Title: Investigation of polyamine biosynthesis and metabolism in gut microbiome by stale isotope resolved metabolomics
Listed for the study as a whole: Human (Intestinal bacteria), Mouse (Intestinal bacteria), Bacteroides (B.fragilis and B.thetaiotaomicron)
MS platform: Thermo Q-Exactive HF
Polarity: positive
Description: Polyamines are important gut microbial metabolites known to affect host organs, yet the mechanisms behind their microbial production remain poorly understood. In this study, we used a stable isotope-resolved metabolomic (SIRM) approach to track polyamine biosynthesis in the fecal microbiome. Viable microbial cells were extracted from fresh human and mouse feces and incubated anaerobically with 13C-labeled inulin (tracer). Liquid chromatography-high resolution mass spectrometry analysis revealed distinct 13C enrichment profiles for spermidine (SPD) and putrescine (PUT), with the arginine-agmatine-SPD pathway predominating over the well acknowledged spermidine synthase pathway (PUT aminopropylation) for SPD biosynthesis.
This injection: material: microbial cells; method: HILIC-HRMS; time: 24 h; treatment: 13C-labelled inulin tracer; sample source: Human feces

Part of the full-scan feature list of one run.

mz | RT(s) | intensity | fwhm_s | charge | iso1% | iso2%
389.2535 | 101 | 1.1e6 | 6 | 3 | 58 | -
294.8610 | 101 | 1.1e6 | 8 | 3 | 57 | -
351.2430 | 101 | 9.5e5 | 6 | 3 | 63 | -
328.1996 | 101 | 8.9e5 | 8 | 3 | 53 | -
350.7083 | 101 | 8.3e5 | 11 | - | - | -
491.7959 | 101 | 8.0e5 | 9 | 2 | 57 | -
422.5923 | 101 | 7.1e5 | 4 | 3 | 71 | -
359.4827 | 101 | 6.3e5 | 8 | 2 | 39 | -
88.0762 | 101 | 5.5e5 | 12 | - | - | -
334.4787 | 101 | 5.0e5 | 7 | 2 | 53 | -
478.9748 | 101 | 4.8e5 | 8 | 3 | 75 | -
574.4829 | 101 | 4.6e5 | 13 | 1 | 39 | -
334.7294 | 101 | 4.6e5 | 6 | - | - | -
498.8037 | 101 | 4.5e5 | 8 | 1 | 18 | -
430.5282 | 101 | 4.2e5 | 5 | 2 | 30 | -
417.9203 | 101 | 4.2e5 | 5 | 3 | 56 | -
576.3694 | 101 | 4.2e5 | 6 | 2 | 70 | -
483.6471 | 101 | 4.1e5 | 3 | 3 | 81 | -
292.1921 | 101 | 3.8e5 | 6 | - | - | -
292.4428 | 101 | 3.5e5 | 3 | - | - | -
263.6842 | 101 | 3.2e5 | 7 | - | - | -
399.2584 | 101 | 3.1e5 | 3 | 3 | 80 | -
405.5242 | 101 | 2.9e5 | 5 | 2 | 30 | -
263.9350 | 101 | 2.7e5 | 2 | - | - | -
401.2596 | 101 | 2.7e5 | 5 | - | - | -
342.8749 | 101 | 2.5e5 | 8 | 3 | 54 | -
583.8790 | 101 | 2.5e5 | 8 | - | - | -
434.0327 | 101 | 2.3e5 | 6 | - | - | -
516.9855 | 101 | 2.3e5 | 4 | 3 | 75 | -
432.5959 | 101 | 2.2e5 | 4 | 3 | 60 | -
501.0720 | 101 | 2.2e5 | 2 | 2 | 63 | -
357.2144 | 101 | 2.3e6 | 9 | 2 | 31 | -
434.7799 | 101 | 1.5e6 | 12 | 2 | 48 | -
362.9865 | 101 | 6.8e5 | 3 | 2 | 41 | -
363.2374 | 101 | 5.0e5 | 6 | - | - | -
323.5277 | 101 | 3.9e5 | 7 | 3 | 46 | -
484.7881 | 101 | 3.8e5 | 9 | 2 | 95 | -
388.2413 | 101 | 3.6e5 | 6 | - | - | -
427.2645 | 101 | 3.5e5 | 3 | 3 | 62 | -
445.9705 | 101 | 3.5e5 | 7 | 3 | 59 | -
304.8645 | 101 | 2.9e5 | 9 | 3 | 51 | -
433.7825 | 101 | 2.5e5 | 8 | 2 | 44 | -
405.2735 | 101 | 2.4e5 | 6 | - | - | -
425.7748 | 101 | 2.4e5 | 4 | - | - | -
405.7751 | 101 | 2.2e5 | 2 | - | - | -
526.8628 | 101 | 2.0e5 | 7 | - | - | -
332.8714 | 102 | 4.2e5 | 6 | 3 | 73 | -
537.1659 | 103 | 2.3e5 | 8 | - | - | -
475.2965 | 103 | 2.2e5 | 17 | 1 | 34 | -
462.1464 | 103 | 3.8e5 | 8 | 1 | 34 | -
445.6360 | 103 | 3.8e5 | 8 | - | - | -
583.3774 | 103 | 3.7e5 | 8 | 1 | 25 | -
493.3271 | 103 | 3.0e5 | 14 | - | - | -
680.4799 | 104 | 1.9e6 | 8 | 1 | 47 | 13
492.3237 | 104 | 1.1e6 | 13 | - | - | -
663.4531 | 104 | 1.0e6 | 8 | 1 | 50 | 11
764.5734 | 104 | 6.2e5 | 8 | 1 | 53 | 17
502.3163 | 104 | 5.7e5 | 11 | 1 | 36 | -
536.1654 | 104 | 4.9e5 | 8 | - | - | -
610.1839 | 104 | 4.1e5 | 8 | 1 | 53 | 43
573.4515 | 104 | 3.4e5 | 15 | 1 | 38 | -
592.4933 | 104 | 3.1e5 | 12 | 1 | 37 | -
526.3612 | 104 | 3.0e5 | 10 | - | - | -
557.4578 | 104 | 2.8e5 | 16 | - | - | -
280.2351 | 104 | 2.5e5 | 17 | - | - | -
499.3051 | 104 | 2.4e5 | 9 | - | - | -
684.2024 | 105 | 5.5e5 | 8 | 1 | 65 | 47
713.4213 | 105 | 4.0e5 | 8 | 1 | 33 | -
812.5643 | 105 | 3.4e5 | 14 | 1 | 43 | -
351.2097 | 105 | 2.1e5 | 11 | - | - | -
513.8089 | 105 | 2.0e5 | 9 | - | - | -
350.2066 | 107 | 2.1e6 | 12 | - | - | -
338.3415 | 107 | 7.6e5 | 10 | 1 | 25 | -
256.8503 | 107 | 6.6e5 | 11 | 3 | 51 | -
279.2318 | 107 | 1.3e6 | 17 | - | - | -
372.2197 | 107 | 5.7e5 | 12 | 2 | 31 | -
365.2120 | 107 | 4.2e5 | 9 | - | - | -
456.7929 | 107 | 2.9e5 | 12 | - | - | -
226.1800 | 107 | 2.7e5 | 9 | - | - | -
228.1957 | 107 | 2.0e5 | 12 | - | - | -
575.4666 | 108 | 5.4e5 | 13 | 1 | 43 | -
798.5485 | 108 | 3.1e5 | 21 | - | - | -
504.3226 | 108 | 2.9e5 | 16 | 1 | 36 | -
610.5038 | 108 | 2.2e5 | 11 | - | - | -
699.4060 | 109 | 3.1e5 | 12 | - | - | -
102.1246 | 109 | 3.2e5 | 3 | - | - | -
322.1936 | 109 | 2.8e5 | 13 | 2 | 37 | -
343.7005 | 109 | 2.6e5 | 10 | - | - | -
556.4593 | 109 | 2.0e5 | 10 | - | - | -
283.2630 | 110 | 1.2e6 | 14 | - | - | -
343.2841 | 110 | 6.9e5 | 14 | 1 | 21 | -
536.4311 | 110 | 2.7e5 | 11 | - | - | -
554.4417 | 110 | 5.3e5 | 11 | - | - | -
537.4153 | 110 | 3.5e5 | 14 | 1 | 41 | -
521.4209 | 110 | 2.4e5 | 11 | - | - | -
520.4080 | 110 | 2.1e5 | 11 | - | - | -
284.2664 | 111 | 2.3e5 | 14 | - | - | -
474.2333 | 114 | 9.6e5 | 11 | 1 | 30 | -
299.2579 | 114 | 9.1e5 | 12 | 1 | 20 | -
585.3744 | 114 | 8.2e5 | 15 | 1 | 37 | -
